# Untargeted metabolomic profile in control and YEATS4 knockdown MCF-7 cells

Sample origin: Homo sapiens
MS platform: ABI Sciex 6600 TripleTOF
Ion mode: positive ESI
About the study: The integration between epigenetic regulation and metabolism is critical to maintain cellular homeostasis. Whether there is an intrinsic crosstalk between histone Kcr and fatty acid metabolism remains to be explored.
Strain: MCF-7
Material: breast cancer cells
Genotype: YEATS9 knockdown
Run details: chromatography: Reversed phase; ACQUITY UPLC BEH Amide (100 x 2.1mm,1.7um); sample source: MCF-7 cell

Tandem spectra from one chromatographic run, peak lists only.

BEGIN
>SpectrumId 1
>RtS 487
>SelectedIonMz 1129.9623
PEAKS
(184.0835, 16) | (233.7440, 8) | (257.9809, 8) | (260.7830, 8) | (274.1588, 8) | (300.1144, 8)
(319.2117, 8) | (613.1829, 16) | (983.9869, 16) | (1032.0026, 16) | (1055.9735, 16) | (1056.1653, 16)
(1056.4485, 16) | (1057.1658, 16) | (1057.3715, 24) | (1057.6090, 100) | (1057.8878, 16) | (1128.2437, 16)
END

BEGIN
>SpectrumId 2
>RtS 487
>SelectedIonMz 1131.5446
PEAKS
(70.0668, 31) | (84.0484, 31) | (274.1541, 62) | (275.1533, 31) | (413.2223, 31) | (865.7811, 31)
(1057.1063, 31) | (1122.0964, 31) | (1122.7838, 31) | (1123.3160, 31) | (1123.7400, 31) | (1128.5599, 31)
(1128.6685, 31) | (1128.8291, 31) | (1128.9801, 31) | (1129.6035, 47) | (1129.8917, 100) | (1130.0428, 62)
END

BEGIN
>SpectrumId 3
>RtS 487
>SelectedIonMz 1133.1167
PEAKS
(101.0692, 20) | (199.1080, 20) | (227.7644, 20) | (274.1518, 20) | (333.1839, 20) | (347.1647, 40)
(457.2819, 20) | (543.4022, 40) | (561.3202, 20) | (579.6404, 20) | (709.7142, 20) | (786.2379, 20)
(878.2936, 20) | (1097.2052, 40) | (1106.9749, 40) | (1129.8162, 40) | (1130.6854, 40) | (1131.4133, 100)
END

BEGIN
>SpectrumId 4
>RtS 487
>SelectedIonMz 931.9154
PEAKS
(70.0703, 50) | (75.9594, 50) | (86.1029, 100) | (87.0995, 50) | (114.0633, 100) | (148.0718, 50)
(170.0347, 50) | (171.0607, 50) | (184.0797, 100) | (187.0835, 100) | (190.8895, 50) | (197.0450, 50)
(300.1364, 100) | (470.2501, 100) | (514.3080, 100) | (837.6420, 100) | (912.6850, 100) | (926.4759, 100)
END

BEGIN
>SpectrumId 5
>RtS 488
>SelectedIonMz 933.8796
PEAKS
(44.0506, 40) | (56.0493, 40) | (72.0833, 60) | (84.0458, 40) | (86.0977, 100) | (87.0601, 40)
(102.0592, 40) | (104.0565, 60) | (114.0588, 60) | (184.0816, 40) | (187.0758, 40) | (244.1031, 40)
(288.0861, 40) | (300.1364, 40) | (319.2092, 40) | (357.1678, 40) | (358.1566, 80) | (422.1721, 40)
END

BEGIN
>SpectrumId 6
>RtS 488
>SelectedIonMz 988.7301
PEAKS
(70.0656, 50) | (72.0797, 100) | (86.1016, 100) | (87.0995, 50) | (104.0565, 50) | (120.0891, 75)
(130.0549, 50) | (147.1191, 50) | (170.0512, 50) | (187.0777, 100) | (228.1463, 50) | (229.1004, 50)
(244.1053, 50) | (319.2092, 75) | (470.2349, 75) | (709.3810, 100) | (808.4525, 75) | (956.5312, 100)
END

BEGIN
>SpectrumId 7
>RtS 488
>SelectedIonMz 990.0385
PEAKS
(56.0514, 50) | (72.0833, 75) | (86.0964, 75) | (102.0592, 50) | (120.0876, 75) | (187.0758, 50)
(229.0877, 75) | (244.1031, 100) | (258.1209, 50) | (300.1315, 75) | (319.2117, 75) | (320.2294, 50)
(357.1572, 75) | (359.1360, 50) | (470.2379, 100) | (955.5275, 75) | (957.1833, 75) | (957.5312, 75)
END

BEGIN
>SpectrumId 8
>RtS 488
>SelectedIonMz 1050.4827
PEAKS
(72.0809, 67) | (120.0829, 67) | (218.1601, 100) | (244.1031, 100) | (319.2117, 100) | (347.1620, 67)
(357.1546, 67) | (358.1459, 67) | (523.6501, 67) | (557.2820, 67) | (829.4256, 67) | (952.0032, 67)
(963.1886, 67) | (989.5228, 67) | (990.1816, 67) | (990.5045, 67) | (995.5487, 67) | (1001.3528, 67)
END

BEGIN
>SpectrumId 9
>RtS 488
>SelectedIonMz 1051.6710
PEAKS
(72.0857, 26) | (218.1581, 26) | (244.1009, 79) | (246.1119, 26) | (319.2142, 100) | (357.1546, 26)
(358.1539, 26) | (405.7232, 26) | (470.2501, 40) | (471.2411, 53) | (473.1834, 26) | (608.2338, 26)
(709.3736, 26) | (808.4365, 40) | (922.3312, 26) | (1048.1604, 40) | (1049.2936, 40) | (1049.4165, 40)
END

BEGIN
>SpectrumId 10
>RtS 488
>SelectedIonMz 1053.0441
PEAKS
(244.0943, 67) | (319.2092, 100) | (442.2371, 67) | (450.2617, 67) | (470.2562, 67) | (581.3233, 67)
(709.3736, 100) | (803.4533, 67) | (856.9503, 67) | (988.7184, 67) | (1012.1841, 67) | (1012.3764, 67)
(1019.5571, 67) | (1024.0089, 67) | (1037.3685, 67) | (1050.2999, 67) | (1050.6143, 67) | (1050.7372, 67)
END

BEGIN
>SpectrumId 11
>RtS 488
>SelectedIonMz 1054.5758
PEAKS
(72.0845, 18) | (102.0577, 18) | (255.8500, 9) | (300.1485, 9) | (319.2067, 18) | (709.3773, 18)
(956.9920, 18) | (1026.8352, 18) | (1031.5286, 18) | (1032.5760, 18) | (1050.8055, 18) | (1051.7396, 18)
(1051.8491, 18) | (1051.9812, 18) | (1052.0907, 18) | (1052.2411, 27) | (1052.5420, 27) | (1054.5627, 100)
END

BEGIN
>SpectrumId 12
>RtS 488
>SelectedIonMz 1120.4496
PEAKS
(86.0951, 5) | (147.1140, 5) | (319.2042, 11) | (357.1519, 5) | (422.6574, 5) | (502.3815, 5)
(515.2709, 5) | (582.2962, 8) | (709.3624, 5) | (972.9308, 5) | (994.3253, 5) | (1022.7411, 5)
(1053.4221, 5) | (1053.5726, 5) | (1054.4852, 26) | (1054.6632, 8) | (1054.8503, 8) | (1120.4493, 100)
END

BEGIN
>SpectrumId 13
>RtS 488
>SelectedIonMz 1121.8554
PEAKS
(184.0835, 30) | (244.1075, 30) | (246.1185, 30) | (319.2067, 100) | (410.4046, 30) | (450.2646, 30)
(470.2501, 30) | (496.9217, 30) | (709.3624, 30) | (808.4604, 30) | (972.5232, 30) | (981.5417, 30)
(988.0203, 30) | (1010.0391, 30) | (1022.8715, 46) | (1060.9664, 61) | (1119.3159, 61) | (1119.4617, 46)
END

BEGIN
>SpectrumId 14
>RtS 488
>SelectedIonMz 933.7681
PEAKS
(69.0704, 25) | (70.0679, 37) | (72.0832, 62) | (86.0989, 100) | (101.0747, 50) | (102.0576, 37)
(104.0607, 37) | (114.0587, 25) | (120.0905, 37) | (147.1189, 37) | (187.0737, 37) | (244.1073, 81)
(319.2189, 37) | (357.1489, 37) | (442.2514, 37) | (470.2405, 50) | (571.2925, 50) | (709.3541, 37)
END

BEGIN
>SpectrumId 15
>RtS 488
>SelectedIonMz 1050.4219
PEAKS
(72.0832, 69) | (86.1002, 52) | (104.0550, 52) | (147.1189, 35) | (184.0776, 35) | (218.1579, 52)
(244.1007, 69) | (319.2114, 100) | (357.1542, 69) | (450.2642, 52) | (470.2283, 52) | (709.3878, 52)
(808.4437, 69) | (956.5172, 52) | (962.5161, 52) | (1038.3545, 52) | (1048.5597, 52) | (1050.4264, 69)
END

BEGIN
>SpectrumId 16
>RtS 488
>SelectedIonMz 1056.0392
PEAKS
(86.0989, 67) | (104.0578, 67) | (340.0059, 33) | (340.1406, 33) | (352.9041, 33) | (353.1497, 33)
(357.0984, 33) | (597.7216, 67) | (878.2302, 67) | (1009.9755, 67) | (1019.8567, 67) | (1045.7675, 67)
(1048.4232, 67) | (1048.7872, 100) | (1050.0894, 67) | (1050.3580, 67) | (1051.9072, 67) | (1053.6492, 67)
END

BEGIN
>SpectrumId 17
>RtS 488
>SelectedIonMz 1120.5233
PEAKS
(244.0985, 50) | (319.2164, 75) | (451.2667, 50) | (470.2436, 50) | (709.3541, 50) | (795.4020, 50)
(861.9016, 50) | (955.5048, 50) | (972.3074, 50) | (1022.5469, 50) | (1022.7131, 50) | (1023.0233, 50)
(1023.2076, 50) | (1038.3408, 50) | (1053.3618, 50) | (1055.9131, 100) | (1056.2236, 75) | (1120.5188, 100)
END

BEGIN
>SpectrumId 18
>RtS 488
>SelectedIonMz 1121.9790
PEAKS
(229.0917, 75) | (244.1073, 50) | (319.2064, 100) | (407.1763, 50) | (445.1762, 50) | (584.3322, 50)
(689.3669, 50) | (709.3878, 50) | (808.4556, 50) | (866.3468, 50) | (994.5148, 50) | (1012.9255, 50)
(1056.7764, 50) | (1058.0103, 50) | (1119.5828, 100) | (1120.1143, 75) | (1120.2554, 75) | (1120.4387, 75)
END

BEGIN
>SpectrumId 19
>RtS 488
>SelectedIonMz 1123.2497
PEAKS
(184.0757, 4) | (244.1095, 4) | (581.3126, 4) | (994.5414, 4) | (1006.2051, 4) | (1037.2317, 4)
(1044.7224, 4) | (1046.6538, 4) | (1058.8514, 4) | (1071.8145, 4) | (1086.3751, 4) | (1103.6750, 4)
(1105.4125, 4) | (1117.1107, 4) | (1120.2554, 6) | (1120.7869, 6) | (1120.9139, 8) | (1123.2489, 100)
END

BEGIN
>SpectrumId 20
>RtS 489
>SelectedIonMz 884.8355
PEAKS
(72.0832, 40) | (86.0989, 100) | (222.8953, 40) | (225.2008, 40) | (226.8679, 40) | (227.0648, 40)
(229.1066, 40) | (229.7899, 40) | (244.1073, 60) | (288.1097, 40) | (305.0743, 40) | (470.2588, 40)
(592.2300, 40) | (709.3691, 40) | (746.3526, 40) | (786.8756, 40) | (787.0412, 40) | (819.3129, 40)
END

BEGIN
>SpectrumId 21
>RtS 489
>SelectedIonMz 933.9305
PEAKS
(72.0820, 63) | (86.0989, 100) | (104.0607, 31) | (114.0557, 31) | (120.0905, 31) | (136.0786, 47)
(159.0786, 31) | (185.0608, 31) | (204.0923, 31) | (217.1378, 31) | (218.1641, 31) | (227.1093, 31)
(244.0985, 47) | (357.1622, 63) | (470.2466, 47) | (571.2824, 47) | (709.3504, 47) | (841.4485, 47)
END

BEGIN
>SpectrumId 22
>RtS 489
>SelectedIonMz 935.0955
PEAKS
(55.0563, 35) | (70.0314, 35) | (72.0856, 88) | (73.0673, 35) | (84.0457, 35) | (86.0989, 100)
(102.0534, 53) | (104.0593, 35) | (114.0617, 53) | (120.0874, 35) | (121.0859, 35) | (136.0753, 35)
(216.1056, 35) | (244.1051, 71) | (319.2114, 53) | (357.1648, 53) | (470.2496, 53) | (808.4437, 53)
END

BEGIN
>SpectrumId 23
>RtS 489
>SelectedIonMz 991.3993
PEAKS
(70.0644, 31) | (72.0832, 100) | (86.0989, 47) | (101.0761, 31) | (102.0562, 31) | (114.0587, 47)
(120.0844, 47) | (164.0013, 31) | (184.0871, 31) | (218.1703, 31) | (244.0941, 63) | (319.2013, 31)
(355.1968, 31) | (357.1542, 63) | (358.1615, 31) | (442.2573, 31) | (470.2405, 90) | (991.4060, 79)
END

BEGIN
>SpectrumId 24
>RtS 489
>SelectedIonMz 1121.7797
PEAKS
(129.1013, 21) | (147.1172, 21) | (152.8466, 21) | (184.0795, 21) | (204.0983, 21) | (244.0963, 21)
(287.1277, 21) | (319.2114, 42) | (442.2455, 21) | (470.2466, 32) | (550.2043, 21) | (648.2154, 21)
(687.2911, 21) | (962.8561, 21) | (1006.2051, 42) | (1038.3500, 32) | (1119.3053, 32) | (1121.7893, 100)
END

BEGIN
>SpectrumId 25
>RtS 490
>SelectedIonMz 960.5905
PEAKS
(184.0869, 1) | (204.0961, 1) | (681.7089, 1) | (683.4933, 1) | (691.7889, 1) | (707.5317, 1)
(715.6218, 1) | (717.0549, 1) | (730.1046, 1) | (740.1641, 1) | (742.4331, 1) | (745.9104, 1)
(746.8511, 1) | (764.8831, 1) | (764.9919, 1) | (862.8499, 1) | (957.6466, 1) | (960.5845, 100)
END

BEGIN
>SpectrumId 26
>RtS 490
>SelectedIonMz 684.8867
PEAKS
(70.0655, 13) | (635.1532, 16) | (635.3551, 26) | (635.5535, 19) | (635.7448, 11) | (638.5544, 9)
(638.7532, 16) | (638.9557, 15) | (655.5742, 53) | (655.7757, 100) | (655.9808, 55) | (656.1752, 29)
(657.7674, 9) | (657.9656, 16) | (661.1815, 15) | (661.3767, 23) | (661.5791, 21) | (661.7816, 10)
END

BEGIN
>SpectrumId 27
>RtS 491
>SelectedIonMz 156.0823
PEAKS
(54.0349, 1) | (55.0427, 1) | (56.0503, 9) | (66.0361, 3) | (68.0509, 5) | (81.0452, 8)
(82.0541, 21) | (83.0629, 65) | (93.0459, 37) | (95.0616, 11) | (110.0745, 100) | (111.0587, 1)
END

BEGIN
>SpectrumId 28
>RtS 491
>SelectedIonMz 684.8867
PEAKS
(70.0690, 14) | (83.0616, 20) | (86.1014, 14) | (93.0499, 18) | (110.0731, 72) | (148.0647, 18)
(226.1274, 14) | (402.2255, 14) | (635.1568, 18) | (635.3622, 18) | (635.5571, 18) | (638.7604, 55)
(655.5707, 68) | (655.7722, 88) | (655.9738, 100) | (656.1717, 33) | (656.3842, 19) | (661.3659, 28)
END

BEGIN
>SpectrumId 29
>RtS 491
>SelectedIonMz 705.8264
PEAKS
(86.1014, 100) | (102.0561, 18) | (104.0520, 13) | (129.1076, 22) | (187.0793, 13) | (569.2850, 22)
(607.9312, 13) | (638.7711, 13) | (646.3055, 13) | (655.5779, 18) | (655.7686, 22) | (655.9702, 18)
(656.1645, 13) | (675.7300, 18) | (676.0589, 13) | (676.2270, 13) | (685.2250, 18) | (705.8356, 42)
END

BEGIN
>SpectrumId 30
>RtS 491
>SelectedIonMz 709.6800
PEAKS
(60.0457, 28) | (102.0575, 17) | (106.0542, 100) | (129.1044, 19) | (635.3516, 24) | (635.5500, 25)
(638.7534, 15) | (655.5743, 67) | (655.7758, 86) | (655.9774, 76) | (656.1753, 28) | (657.9730, 17)
(661.1708, 28) | (661.3696, 46) | (661.5792, 29) | (707.2440, 24) | (707.3898, 45) | (707.5392, 33)
END

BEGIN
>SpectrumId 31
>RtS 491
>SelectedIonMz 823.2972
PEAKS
(70.0678, 3) | (106.0499, 5) | (187.0755, 5) | (635.1533, 5) | (635.3516, 5) | (655.5779, 5)
(655.7686, 6) | (655.9846, 5) | (656.1717, 5) | (707.5355, 6) | (708.8969, 5) | (778.9356, 5)
(807.6280, 5) | (807.7917, 5) | (810.2741, 5) | (810.4621, 6) | (810.6222, 5) | (823.2954, 100)
END

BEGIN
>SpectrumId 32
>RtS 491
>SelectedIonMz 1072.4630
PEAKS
(184.0927, 7) | (256.7719, 7) | (366.1659, 7) | (646.1876, 7) | (708.2946, 7) | (811.5587, 7)
(823.1099, 7) | (823.3075, 18) | (823.4608, 100) | (823.6301, 97) | (823.8076, 84) | (823.9650, 15)
(852.3430, 15) | (870.3590, 11) | (1052.9823, 7) | (1054.4421, 31) | (1055.4463, 7) | (1072.4578, 18)
END

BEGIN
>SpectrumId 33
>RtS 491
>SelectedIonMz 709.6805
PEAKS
(60.0468, 22) | (84.0456, 15) | (102.0575, 19) | (106.0542, 100) | (129.1044, 14) | (217.0920, 19)
(635.3516, 30) | (638.5651, 11) | (655.5779, 42) | (655.7794, 79) | (655.9882, 40) | (656.1825, 13)
(657.9766, 12) | (661.1816, 22) | (661.3732, 37) | (661.5900, 20) | (707.3972, 51) | (707.5355, 29)
END

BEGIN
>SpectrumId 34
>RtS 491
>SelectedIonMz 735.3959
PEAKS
(60.0468, 26) | (70.0655, 26) | (84.0469, 26) | (86.0975, 26) | (106.0542, 100) | (107.0566, 26)
(129.1060, 26) | (183.1557, 26) | (217.0899, 40) | (619.3429, 40) | (655.5671, 53) | (655.7686, 53)
(655.9774, 66) | (658.3696, 40) | (661.3732, 66) | (661.5792, 53) | (707.3935, 66) | (707.5392, 40)
END

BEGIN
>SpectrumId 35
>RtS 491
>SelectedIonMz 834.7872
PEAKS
(84.0843, 5) | (85.0302, 5) | (86.0923, 5) | (96.0466, 5) | (128.8841, 5) | (179.1796, 5)
(197.1334, 5) | (308.7894, 5) | (356.1056, 5) | (357.0742, 5) | (459.8903, 5) | (655.9846, 5)
(707.3898, 8) | (707.5355, 8) | (710.1135, 5) | (810.4421, 8) | (810.6022, 8) | (834.7833, 100)
END

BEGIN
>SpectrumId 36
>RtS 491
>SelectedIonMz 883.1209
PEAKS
(330.1887, 6) | (718.9341, 5) | (719.1941, 8) | (719.6804, 6) | (770.4280, 8) | (813.1570, 8)
(813.8184, 8) | (817.0771, 6) | (817.2780, 20) | (817.4828, 20) | (817.6918, 8) | (834.6169, 21)
(834.7793, 14) | (834.9824, 6) | (835.1285, 6) | (878.8751, 16) | (879.2167, 6) | (883.1215, 100)
END

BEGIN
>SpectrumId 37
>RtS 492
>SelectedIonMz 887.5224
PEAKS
(42.9576, 4) | (70.0690, 4) | (86.0962, 7) | (204.0820, 4) | (269.8933, 4) | (330.1784, 4)
(620.2386, 4) | (662.7437, 4) | (666.0147, 4) | (719.1904, 4) | (813.4856, 7) | (828.2830, 5)
(838.6208, 5) | (882.9294, 9) | (883.1215, 11) | (883.3220, 13) | (883.5100, 9) | (887.5206, 100)
END

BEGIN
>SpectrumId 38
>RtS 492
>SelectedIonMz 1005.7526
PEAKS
(70.0690, 14) | (86.0962, 27) | (174.0621, 14) | (287.1608, 14) | (809.8461, 14) | (828.4610, 14)
(887.3406, 14) | (887.5206, 27) | (887.7299, 100) | (887.9184, 88) | (888.1110, 14) | (888.6136, 14)
(966.5394, 14) | (979.4626, 21) | (979.6562, 21) | (979.9202, 14) | (989.8392, 14) | (998.5688, 14)
END

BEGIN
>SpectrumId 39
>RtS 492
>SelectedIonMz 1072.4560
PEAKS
(148.1006, 37) | (170.1371, 18) | (184.0717, 37) | (563.1652, 37) | (690.2595, 37) | (852.3430, 73)
(865.6926, 37) | (870.3424, 55) | (979.5594, 37) | (993.7517, 37) | (998.3557, 37) | (1005.5668, 55)
(1005.7405, 37) | (1005.8698, 37) | (1006.0303, 37) | (1013.3361, 37) | (1054.4512, 100) | (1055.4326, 37)
END

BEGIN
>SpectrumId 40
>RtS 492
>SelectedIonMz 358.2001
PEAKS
(70.0655, 1) | (81.0376, 3) | (86.1002, 1) | (98.9874, 4) | (109.0331, 4) | (125.0064, 4)
(127.0480, 4) | (130.1060, 1) | (136.0097, 1) | (175.1300, 3) | (184.0793, 100) | (207.0198, 3)
(216.0786, 1) | (218.9410, 1) | (225.0320, 3) | (243.0389, 1) | (254.1888, 3) | (341.1105, 4)
END

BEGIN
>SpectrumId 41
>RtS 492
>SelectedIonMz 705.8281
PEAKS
(86.0949, 84) | (102.0632, 21) | (104.0606, 21) | (106.0557, 21) | (114.0571, 21) | (129.1076, 21)
(184.0832, 100) | (203.1155, 11) | (226.1296, 21) | (569.2885, 21) | (657.0542, 21) | (663.7066, 21)
(675.8947, 21) | (677.6862, 21) | (701.3253, 21) | (703.3924, 21) | (703.5415, 21) | (705.8209, 32)
END

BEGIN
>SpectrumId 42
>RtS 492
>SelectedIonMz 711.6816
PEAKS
(60.0446, 14) | (70.0643, 14) | (72.0808, 28) | (84.0431, 28) | (86.0962, 28) | (102.0576, 28)
(129.1060, 28) | (159.0856, 14) | (166.8771, 14) | (177.0041, 14) | (212.1099, 14) | (233.1037, 14)
(368.7144, 14) | (382.2154, 28) | (705.9740, 70) | (706.1122, 100) | (706.2616, 70) | (706.4072, 42)
END

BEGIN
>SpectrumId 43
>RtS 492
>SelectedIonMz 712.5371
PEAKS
(60.0457, 100) | (73.9517, 100) | (88.0410, 100) | (106.0528, 100) | (187.0851, 50) | (195.1181, 50)
(199.0779, 50) | (200.1163, 50) | (204.7894, 100) | (215.0861, 50) | (418.6875, 100) | (625.3277, 100)
(638.7642, 100) | (659.1813, 100) | (661.3734, 100) | (703.5415, 100) | (705.9703, 100) | (706.1122, 100)
END

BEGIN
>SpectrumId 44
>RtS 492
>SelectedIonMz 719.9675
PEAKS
(56.0492, 33) | (72.0820, 33) | (84.0779, 33) | (86.0962, 33) | (105.0969, 33) | (155.1188, 33)
(164.1596, 33) | (179.0461, 33) | (186.1272, 33) | (215.1459, 33) | (246.9655, 33) | (249.0903, 33)
(302.8494, 33) | (342.0689, 33) | (401.4536, 67) | (580.0693, 67) | (711.0428, 67) | (719.9709, 100)
END

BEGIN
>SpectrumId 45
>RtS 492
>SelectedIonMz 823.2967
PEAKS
(195.1122, 10) | (228.1396, 10) | (430.9195, 10) | (443.2773, 10) | (445.6950, 10) | (458.7218, 20)
(494.8304, 10) | (511.6525, 10) | (519.4064, 10) | (520.4767, 10) | (541.3034, 10) | (550.0984, 10)
(706.1122, 20) | (706.2578, 20) | (706.3885, 20) | (710.7393, 20) | (820.6364, 20) | (823.2876, 100)
END

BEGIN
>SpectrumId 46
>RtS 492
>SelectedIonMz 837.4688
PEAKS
(101.0746, 7) | (179.0085, 3) | (180.8295, 3) | (184.0927, 3) | (186.0332, 3) | (189.0857, 3)
(204.0941, 7) | (598.1818, 7) | (618.8465, 7) | (641.9222, 7) | (823.3077, 16) | (823.4610, 96)
(823.6344, 97) | (823.7998, 54) | (823.9773, 7) | (828.8941, 7) | (834.2112, 7) | (837.4575, 100)
END

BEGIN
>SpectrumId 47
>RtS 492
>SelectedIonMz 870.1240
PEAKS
(142.8730, 19) | (204.0961, 19) | (222.1090, 47) | (366.1579, 28) | (384.1797, 19) | (690.2782, 28)
(827.9557, 98) | (828.1376, 28) | (828.2994, 72) | (828.4612, 100) | (828.6352, 28) | (837.7829, 47)
(837.9538, 57) | (838.1246, 28) | (865.2877, 37) | (865.4613, 37) | (865.6266, 37) | (865.8004, 28)
END

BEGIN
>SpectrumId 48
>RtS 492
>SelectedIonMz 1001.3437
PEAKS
(52.9792, 4) | (217.1438, 4) | (245.1490, 4) | (298.3296, 2) | (828.1215, 6) | (828.3076, 6)
(828.4612, 4) | (865.2794, 4) | (865.4530, 4) | (865.8004, 4) | (898.9918, 4) | (903.9371, 4)
(943.8799, 4) | (971.3386, 4) | (985.0524, 4) | (993.3710, 4) | (993.5350, 4) | (1001.3378, 100)
END

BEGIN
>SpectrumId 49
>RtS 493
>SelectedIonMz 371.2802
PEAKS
(57.0734, 17) | (61.0232, 17) | (71.0891, 17) | (74.0956, 17) | (83.0527, 50) | (84.0856, 33)
(87.0600, 17) | (100.0880, 17) | (101.0648, 33) | (111.0484, 17) | (129.0597, 50) | (180.9920, 17)
(197.1710, 100) | (209.1484, 17) | (243.1814, 17) | (255.9170, 17) | (256.1374, 17) | (371.2825, 67)
END

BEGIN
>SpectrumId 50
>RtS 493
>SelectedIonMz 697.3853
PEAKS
(84.0456, 50) | (86.0975, 50) | (87.0613, 50) | (101.0760, 100) | (102.0519, 50) | (129.1076, 100)
(148.0715, 50) | (154.0599, 50) | (159.0643, 50) | (170.0436, 50) | (197.1611, 50) | (200.1143, 50)
(208.2186, 50) | (226.1275, 50) | (227.0265, 50) | (227.8531, 50) | (511.8178, 100) | (655.7687, 100)
END

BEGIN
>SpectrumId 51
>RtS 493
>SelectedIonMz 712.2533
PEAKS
(60.0468, 40) | (86.0962, 40) | (106.0513, 100) | (183.1462, 20) | (198.9589, 20) | (200.8526, 20)
(211.1531, 20) | (522.2673, 40) | (638.9738, 40) | (652.1713, 40) | (655.5709, 40) | (655.7687, 60)
(655.9811, 40) | (657.3568, 40) | (657.7785, 40) | (659.1813, 40) | (661.3698, 40) | (661.5757, 60)
END

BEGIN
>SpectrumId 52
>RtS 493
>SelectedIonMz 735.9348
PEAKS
(60.0457, 29) | (70.0678, 100) | (86.0988, 29) | (106.0542, 38) | (157.1047, 19) | (169.1413, 19)
(189.0935, 19) | (197.1315, 29) | (217.0900, 29) | (293.1720, 19) | (327.7214, 19) | (330.1862, 29)
(436.2924, 29) | (564.3566, 38) | (610.1267, 63) | (610.3663, 88) | (610.6198, 38) | (724.9042, 29)
END

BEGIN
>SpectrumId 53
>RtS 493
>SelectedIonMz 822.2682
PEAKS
(86.0975, 36) | (169.1377, 18) | (184.0698, 18) | (188.9350, 18) | (388.2479, 18) | (398.9459, 18)
(431.1996, 18) | (610.1267, 54) | (610.3767, 89) | (613.1958, 36) | (752.1494, 36) | (774.1580, 36)
(810.9425, 36) | (813.1612, 54) | (813.5179, 36) | (813.8346, 54) | (817.0894, 36) | (822.2758, 100)
END

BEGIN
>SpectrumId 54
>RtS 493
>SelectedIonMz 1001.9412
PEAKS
(129.1076, 8) | (184.1919, 8) | (217.1480, 16) | (229.1022, 8) | (229.7578, 8) | (237.1594, 8)
(245.1358, 16) | (293.1479, 8) | (302.1747, 8) | (319.2112, 8) | (345.2630, 8) | (349.1728, 8)
(424.7018, 8) | (822.0703, 100) | (822.2758, 87) | (822.4611, 54) | (822.6667, 24) | (1001.9293, 48)
END

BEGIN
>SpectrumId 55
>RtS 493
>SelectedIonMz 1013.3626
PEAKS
(70.0396, 2) | (184.0793, 2) | (225.1985, 2) | (246.2328, 2) | (311.2119, 2) | (313.2856, 2)
(354.1326, 2) | (993.3489, 6) | (993.5482, 20) | (993.7565, 26) | (993.9603, 22) | (994.1464, 11)
(1001.5735, 4) | (1001.7380, 6) | (1001.9382, 4) | (1002.1473, 6) | (1002.3386, 6) | (1013.3587, 100)
END

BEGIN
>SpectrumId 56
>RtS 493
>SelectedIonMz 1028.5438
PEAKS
(214.1699, 20) | (320.2314, 40) | (484.2304, 20) | (555.7991, 20) | (557.0024, 20) | (590.6062, 20)
(618.3817, 20) | (684.5375, 20) | (702.9153, 20) | (751.7678, 20) | (753.0670, 20) | (993.3533, 80)
(993.5350, 100) | (993.7520, 100) | (993.9647, 40) | (1002.5522, 40) | (1008.9479, 40) | (1013.3766, 100)
END

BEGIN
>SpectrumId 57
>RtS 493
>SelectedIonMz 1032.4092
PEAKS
(163.0684, 11) | (204.0941, 49) | (222.1069, 66) | (325.1264, 25) | (366.1606, 19) | (384.1687, 75)
(528.2098, 19) | (546.2256, 40) | (690.2819, 15) | (708.3060, 15) | (852.3555, 27) | (870.3551, 31)
(993.1540, 15) | (993.3489, 19) | (993.5394, 15) | (993.7520, 15) | (1014.3924, 46) | (1032.4117, 100)
END

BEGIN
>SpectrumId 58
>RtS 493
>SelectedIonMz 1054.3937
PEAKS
(222.1006, 1) | (546.2059, 1) | (657.2668, 1) | (708.2761, 1) | (893.2660, 1) | (956.3297, 1)
(993.3578, 1) | (993.7343, 1) | (1001.8404, 1) | (1014.4148, 1) | (1032.3892, 1) | (1032.5608, 1)
(1050.9633, 1) | (1051.1227, 1) | (1054.3967, 100)
END

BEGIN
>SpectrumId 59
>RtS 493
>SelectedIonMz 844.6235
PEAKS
(122.9378, 20) | (182.0808, 20) | (184.0813, 20) | (391.8228, 20) | (449.4501, 20) | (493.7025, 20)
(527.2186, 20) | (533.2313, 20) | (630.8821, 20) | (648.1506, 20) | (654.3013, 20) | (663.2975, 20)
(686.4250, 20) | (828.1377, 80) | (828.3035, 100) | (828.4531, 40) | (828.6433, 40) | (828.7970, 40)
END

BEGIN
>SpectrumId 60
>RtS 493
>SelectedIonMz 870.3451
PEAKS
(138.0612, 6) | (163.0702, 12) | (204.0881, 18) | (222.1090, 33) | (325.1264, 12) | (384.1824, 18)
(708.2612, 12) | (827.9759, 18) | (828.1255, 100) | (828.2994, 68) | (828.4572, 78) | (828.6230, 24)
(828.8011, 18) | (838.1124, 12) | (838.2793, 12) | (840.9425, 12) | (852.3309, 12) | (865.6266, 12)
END

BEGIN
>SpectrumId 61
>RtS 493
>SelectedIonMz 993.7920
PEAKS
(129.1076, 90) | (226.1296, 72) | (827.9678, 72) | (828.1255, 72) | (972.5303, 72) | (990.6533, 100)
(990.8700, 90)
END

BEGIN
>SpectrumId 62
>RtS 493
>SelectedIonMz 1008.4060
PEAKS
(163.0666, 8) | (204.0921, 4) | (245.1380, 4) | (254.7874, 4) | (289.1051, 6) | (325.1188, 76)
(347.2793, 4) | (487.1790, 60) | (505.2038, 4) | (649.2423, 29) | (667.2704, 4) | (811.3108, 17)
(993.3755, 6) | (993.5482, 94) | (993.7565, 100) | (993.9647, 70) | (994.1552, 70) | (994.3458, 8)
END

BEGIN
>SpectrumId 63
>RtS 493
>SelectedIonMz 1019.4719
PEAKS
(70.0655, 8) | (185.9182, 4) | (195.8569, 4) | (204.1002, 4) | (223.2352, 4) | (228.8470, 4)
(230.8541, 4) | (352.3972, 4) | (354.1987, 4) | (704.0112, 8) | (977.3705, 8) | (982.0156, 8)
(1000.3419, 8) | (1001.5379, 8) | (1006.2446, 8) | (1008.3231, 8) | (1008.7292, 8) | (1019.4612, 100)
END

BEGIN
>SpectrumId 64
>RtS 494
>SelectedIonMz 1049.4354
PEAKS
(163.0666, 11) | (204.0941, 25) | (222.1027, 45) | (251.0103, 7) | (325.1289, 18) | (366.1579, 15)
(384.1659, 24) | (487.1852, 18) | (528.2421, 7) | (546.2158, 15) | (649.2423, 7) | (690.2634, 15)
(708.3023, 18) | (811.2947, 11) | (852.3596, 22) | (870.3593, 57) | (1014.4059, 41) | (1032.4072, 100)
END

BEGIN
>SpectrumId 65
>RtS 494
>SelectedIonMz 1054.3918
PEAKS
(419.2513, 1) | (570.3956, 1) | (576.7063, 1) | (690.2745, 1) | (852.3309, 1) | (870.3551, 1)
(912.6792, 1) | (1008.5462, 1) | (1014.4148, 1) | (1032.4208, 1) | (1051.1136, 1) | (1052.6086, 1)
(1054.3967, 100)
END

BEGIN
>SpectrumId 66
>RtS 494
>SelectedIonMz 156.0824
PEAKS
(41.0442, 1) | (56.0492, 8) | (66.0361, 4) | (68.0521, 7) | (69.0458, 2) | (81.0477, 11)
(82.0554, 18) | (83.0629, 69) | (93.0486, 41) | (95.0644, 11) | (110.0760, 100) | (111.0617, 2)
END

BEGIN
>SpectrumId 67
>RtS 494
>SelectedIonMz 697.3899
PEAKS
(42.0324, 4) | (44.9637, 4) | (56.0503, 11) | (66.0327, 4) | (68.0498, 8) | (81.0464, 8)
(82.0528, 19) | (83.0616, 58) | (93.0486, 40) | (95.0630, 8) | (108.8879, 4) | (110.0746, 100)
(111.0588, 4) | (155.0943, 4) | (169.0719, 4) | (171.0622, 4) | (184.0774, 4) | (202.2452, 4)
END

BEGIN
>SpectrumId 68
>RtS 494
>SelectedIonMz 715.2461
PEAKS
(70.0667, 67) | (106.0499, 100) | (129.0980, 67) | (183.1500, 33) | (184.0774, 33) | (195.8884, 33)
(226.8254, 67) | (335.9596, 67) | (643.1334, 67) | (655.5745, 100) | (655.7759, 67) | (656.1791, 100)
(656.3807, 67) | (661.1638, 67) | (663.1636, 67) | (663.3699, 67) | (697.6827, 67) | (715.2537, 100)
END

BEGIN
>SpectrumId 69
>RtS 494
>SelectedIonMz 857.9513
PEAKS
(70.0667, 14) | (106.0528, 14) | (473.8065, 14) | (638.6896, 14) | (712.9778, 14) | (715.0958, 14)
(715.2424, 14) | (715.3890, 57) | (715.5319, 50) | (715.6710, 28) | (816.9487, 14) | (828.1255, 21)
(828.2914, 34) | (828.4612, 100) | (828.6271, 48) | (828.7889, 34) | (828.9589, 14) | (829.1369, 14)
END

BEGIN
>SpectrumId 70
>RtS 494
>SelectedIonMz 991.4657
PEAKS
(173.9343, 8) | (201.1694, 8) | (207.7545, 8) | (215.0799, 8) | (285.1805, 8) | (290.2724, 8)
(325.1315, 23) | (326.1281, 15) | (334.0433, 8) | (828.1377, 15) | (828.2994, 30) | (828.4612, 55)
(828.6392, 23) | (828.7970, 30) | (841.7822, 15) | (886.6209, 15) | (887.9857, 15) | (991.4584, 100)
END

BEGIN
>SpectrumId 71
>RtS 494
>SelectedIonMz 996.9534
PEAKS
(163.9976, 7) | (169.9960, 7) | (184.0774, 7) | (188.8211, 7) | (204.0982, 7) | (205.0751, 7)
(208.1152, 7) | (226.2078, 7) | (231.1061, 7) | (293.0012, 7) | (426.7433, 14) | (486.5681, 14)
(666.1564, 14) | (933.5502, 14) | (991.3655, 14) | (991.5071, 14) | (991.6266, 14) | (996.9488, 100)
END

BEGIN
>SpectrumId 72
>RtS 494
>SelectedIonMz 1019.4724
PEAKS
(190.0571, 7) | (221.1821, 7) | (232.9965, 7) | (255.9327, 7) | (266.2211, 7) | (273.2167, 7)
(277.1052, 7) | (280.0702, 7) | (398.9459, 14) | (834.0732, 14) | (994.8112, 14) | (995.0505, 21)
(996.6649, 14) | (996.9577, 21) | (997.5391, 14) | (997.7255, 14) | (1000.1552, 14) | (1019.4791, 100)
END

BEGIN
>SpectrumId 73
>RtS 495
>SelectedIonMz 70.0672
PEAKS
(41.0406, 29) | (42.0342, 29) | (42.5542, 33) | (43.0563, 29) | (45.9291, 29) | (50.1726, 33)
(51.0504, 29) | (51.9196, 29) | (52.6533, 33) | (53.0027, 29) | (54.0132, 33) | (57.3455, 29)
(57.5660, 29) | (58.6728, 29) | (59.0469, 29) | (59.4146, 29) | (68.0498, 67) | (70.0655, 100)
END

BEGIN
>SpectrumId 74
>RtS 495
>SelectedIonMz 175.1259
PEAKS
(60.0577, 8) | (70.0667, 100) | (71.0500, 2) | (72.0820, 2) | (116.0741, 3) | (130.1012, 3)
END
